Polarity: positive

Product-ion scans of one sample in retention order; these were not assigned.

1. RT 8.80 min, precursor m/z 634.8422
strong (>30%): 226.9503 633.1443 158.9622
medium (5-30%): 294.9318 175.0774 227.9551 181.0872 337.2690 369.8850 292.9971 376.2390 461.3809 195.0699 467.3678 616.1438 572.4714 590.5735 320.2919 479.9151 499.3879 632.2884 362.9231 211.0878 462.3432 301.2092 319.1958 354.3698 439.3779 500.3891 425.3129 445.3636 179.1002 348.1891 433.4078 594.4053 631.2729

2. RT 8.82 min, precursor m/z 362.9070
strong (>30%): 158.9651 226.9464 261.1675
medium (5-30%): 307.2383 239.2038 361.1903 321.3003 295.1297 320.2915 345.1835 345.1317 160.9642 361.3454 319.1315 361.3076 293.1739 90.9730 289.2073 361.2664 135.0696 361.1261 353.2874 253.1224 277.1283 361.2263 165.0832 123.0804 339.9346 360.1509 294.9314

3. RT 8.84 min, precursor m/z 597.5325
strong (>30%): 579.5530 580.5471 327.2767 329.2381
medium (5-30%): 313.2963 215.2111 254.2420 169.0967 550.4977 207.2256 314.2885 174.0968 569.2674 146.1017 181.0929 265.2429 109.1020 117.0380 219.0232 321.1727 440.3929 353.2323 581.5465 595.6296 127.1139 168.1018 289.2555 595.4138 465.3528 556.4297 117.0709 539.6855 197.0780 181.1866 227.1857 295.2750

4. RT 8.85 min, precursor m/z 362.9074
strong (>30%): 158.9631 226.9486 90.9774 227.9573 276.1658
medium (5-30%): 191.0661 307.1065 218.1082 361.2291 291.1812 361.2793 303.1192 165.0274 207.1339 304.2533 160.9394 91.0530 239.0383

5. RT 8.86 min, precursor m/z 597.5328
strong (>30%): 329.2393 295.2755 595.6157 595.4523 221.1226 109.1021 470.2562 580.5460 127.0939 119.0844 131.0870 345.2871 136.0526 200.9478 581.5224 579.5626 584.7327 147.1164 267.2663 327.2326 141.1105 296.2807 539.3625 209.0778 289.1835 135.0840 163.1131 349.2827 413.3127 583.4677 584.8627 541.4305 313.1983 123.0433 331.2989 345.2643

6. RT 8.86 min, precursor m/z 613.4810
strong (>30%): 329.2449
medium (5-30%): 330.2471 253.1455 175.0620 610.3552 328.1585 285.2890 284.2982 323.1807 392.2691 611.3588 362.2705 570.4463 611.3186 315.1420 403.3315 235.1284 475.4232 499.3625 611.4439 193.0825 218.1290 353.2102 513.4247 554.3621 57.8950 226.9611 245.1043 331.2445 383.2167 439.2122 97.0626 200.9569 332.3538 381.2090 413.2601

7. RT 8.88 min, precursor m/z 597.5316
strong (>30%): 579.5585 383.2868 383.1972 319.1967 329.2410 265.1006 413.2641 514.3992 150.1224 289.1542 531.4329 263.1890 363.1649 580.5529 257.1382 111.1194 207.1027 224.1992 226.9456 303.1473 313.2864 341.1993 345.2698 595.8585 137.1365 283.2656 595.4108 595.5671 581.5639 200.9541 397.2513 595.4392 550.5543 549.3642 294.0651 558.5355

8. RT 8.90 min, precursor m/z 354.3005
strong (>30%): 113.0794 97.0523 99.0645 101.0393 111.0623 125.0782
medium (5-30%): 247.2120 211.1925 145.1126 117.0726 221.1020 102.0464 214.1412 147.0875 157.1050 109.0460 127.0948 100.0658 199.1891 219.1826 115.0596 115.0771 137.0596 237.2021 269.2450 133.0815 243.2091 287.1746 114.0782 131.0888 185.1570 256.2263 267.2436 132.9896 153.1071 132.0846

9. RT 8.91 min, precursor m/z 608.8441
strong (>30%): 200.9534 607.2965 226.9409
medium (5-30%): 605.4557 56.0237 202.9537 365.2194 132.9988 477.3042 250.2534 541.3844 321.1268 329.2374 475.3470 533.3571 326.3081 435.3296 368.2230 549.2665 326.3513 446.8950 438.2786 567.1856 305.2092 419.3144 606.4212 307.1942 321.2338 548.2668 95.0905 605.3916 378.9084 408.2426 606.3834 404.2314 459.2388

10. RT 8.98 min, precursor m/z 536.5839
strong (>30%): 262.2498 200.9537 158.9655 534.1863 123.0405 187.1463 282.2702 413.8407 247.9340 504.3309 137.0961 299.3117 94.0662 394.2957 265.2702 403.3773 533.4093 533.4506
medium (5-30%): 239.2281 265.9651 239.9489 439.2141 245.2432 262.9248 494.2233 497.2941 284.3303 458.3495 489.4037 495.3009 133.9776 254.2917 534.5636

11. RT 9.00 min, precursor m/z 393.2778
strong (>30%): 281.1674 149.0236 150.0294 333.1735
medium (5-30%): 151.0256 240.1932 169.0525 184.8858 355.2583 148.9150 283.1678

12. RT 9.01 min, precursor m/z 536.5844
strong (>30%): 495.2955 142.0265 109.0995 173.0609 219.1349 310.3091 501.2933 253.2589 264.1287 284.3277 391.2873 197.9686 158.9659 447.2052 199.0313 296.0984 281.3022 419.3418 226.9545 256.2607 534.3857
medium (5-30%): 284.2975 252.0252 445.3721 519.2435 268.2654 356.2943 467.3851 267.0575 262.9140 401.2588 267.1258 282.2710 462.3347 496.3373 533.5487
